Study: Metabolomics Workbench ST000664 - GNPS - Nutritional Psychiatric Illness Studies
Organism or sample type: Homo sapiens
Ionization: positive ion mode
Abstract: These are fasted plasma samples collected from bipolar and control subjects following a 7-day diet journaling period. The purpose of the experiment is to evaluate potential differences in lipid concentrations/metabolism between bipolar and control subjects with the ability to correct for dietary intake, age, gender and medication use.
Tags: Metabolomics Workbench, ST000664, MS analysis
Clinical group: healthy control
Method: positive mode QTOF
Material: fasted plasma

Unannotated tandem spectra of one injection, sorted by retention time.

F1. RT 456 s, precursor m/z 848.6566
[
184.0734 (160)
185.0761 (10)
789.6199 (53)
790.6228 (408)
848.6542 (1000)
]

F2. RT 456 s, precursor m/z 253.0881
[
59.0634 (446)
88.9372 (25)
114.9521 (30)
116.9685 (683)
134.9787 (51)
152.9890 (28)
195.0376 (1000)
]

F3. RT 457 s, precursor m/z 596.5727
[
59.0636 (241)
299.2432 (197)
311.2646 (74)
432.9677 (18)
561.4827 (130)
561.5161 (20)
596.5703 (1000)
]

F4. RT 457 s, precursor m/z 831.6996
[
184.0736 (354)
773.6504 (838)
831.6934 (1000)
]

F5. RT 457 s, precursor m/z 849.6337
[
184.0738 (969)
185.0759 (164)
790.5508 (135)
790.6146 (176)
791.6254 (1000)
]

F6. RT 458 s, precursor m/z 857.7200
[
184.0737 (138)
798.6345 (28)
799.6590 (1000)
]

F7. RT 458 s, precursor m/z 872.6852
[
184.0736 (117)
814.6320 (1000)
872.6772 (245)
]

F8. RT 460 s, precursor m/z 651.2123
[
59.0625 (1000)
253.0936 (25)
508.9923 (21)
651.2089 (495)
]

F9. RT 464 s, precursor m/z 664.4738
[
328.0810 (28)
383.1393 (52)
384.1426 (55)
439.2037 (103)
440.2088 (179)
495.2654 (314)
496.2681 (667)
551.3292 (165)
552.3333 (763)
565.5717 (21)
607.3934 (135)
608.3928 (1000)
646.6077 (28)
]

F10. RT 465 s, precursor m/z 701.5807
[
59.0628 (191)
184.0715 (71)
195.0364 (7)
701.5787 (1000)
]

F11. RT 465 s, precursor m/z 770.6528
[
184.0729 (735)
185.0773 (33)
236.2358 (93)
250.2572 (88)
264.2728 (50)
502.3225 (41)
565.5544 (169)
572.5717 (132)
574.5638 (60)
587.5403 (42)
590.5815 (423)
608.6152 (39)
629.5514 (63)
629.6058 (44)
709.5131 (59)
711.5291 (556)
752.6405 (1000)
]

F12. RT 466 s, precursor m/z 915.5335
[
59.0634 (35)
195.0349 (76)
253.0906 (311)
721.5067 (1000)
857.4749 (26)
857.6349 (48)
857.7002 (24)
]
